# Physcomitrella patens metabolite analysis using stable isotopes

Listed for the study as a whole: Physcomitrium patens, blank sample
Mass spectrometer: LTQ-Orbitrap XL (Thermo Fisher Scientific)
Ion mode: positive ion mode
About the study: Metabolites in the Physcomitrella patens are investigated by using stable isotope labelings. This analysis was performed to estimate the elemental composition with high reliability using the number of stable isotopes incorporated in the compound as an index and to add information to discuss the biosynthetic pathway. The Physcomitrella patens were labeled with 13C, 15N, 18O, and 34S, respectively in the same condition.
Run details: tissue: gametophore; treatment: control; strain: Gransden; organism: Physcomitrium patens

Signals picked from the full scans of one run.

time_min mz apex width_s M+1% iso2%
47.09 340.348 2.6e4 59 - -
47.18 1009.586 2.1e4 40 60 17
47.27 663.498 5.1e4 40 47 11
47.31 660.432 9.1e4 16 37 8
47.31 665.387 2.3e4 16 32 -
47.31 607.384 2.0e4 16 37 -
47.31 625.394 2.0e4 19 34 -
47.36 826.554 2.8e4 46 34 -
47.36 987.604 1.8e4 37 63 26
47.36 461.384 1.7e4 276 - -
47.45 698.447 4.9e4 13 38 -
47.45 663.410 4.1e4 13 36 -
47.45 501.357 3.0e4 13 25 -
47.49 825.551 5.4e4 46 - -
47.53 622.274 2.6e4 50 - -
47.53 860.588 1.9e4 44 - -
47.53 722.505 1.8e4 25 37 -
47.72 551.374 1.8e4 25 30 -
47.77 678.479 2.3e4 25 36 -
47.81 826.517 1.5e5 17 46 12
47.81 791.479 6.0e4 17 42 11
47.86 279.159 5.4e4 25 14 -
47.86 831.472 2.5e4 17 42 -
47.86 629.427 1.6e4 23 42 -
47.95 748.464 3.8e4 25 43 11
47.95 634.453 2.9e4 22 39 -
47.95 713.427 2.4e4 28 46 -
48.05 298.274 1.1e5 14 18 -
48.05 329.317 6.4e4 14 16 -
48.05 280.264 5.1e4 14 19 -
48.05 320.256 2.1e4 14 - -
48.05 343.332 1.9e4 17 - -
48.09 272.259 2.5e4 28 18 -
48.14 686.440 3.6e4 20 41 -
48.24 696.433 4.4e4 14 38 -
48.24 590.427 2.9e4 23 31 -
48.24 688.501 2.3e4 31 33 -
48.24 679.406 2.0e4 11 41 -
48.28 710.448 1.7e4 17 43 -
48.38 826.517 3.9e4 20 42 -
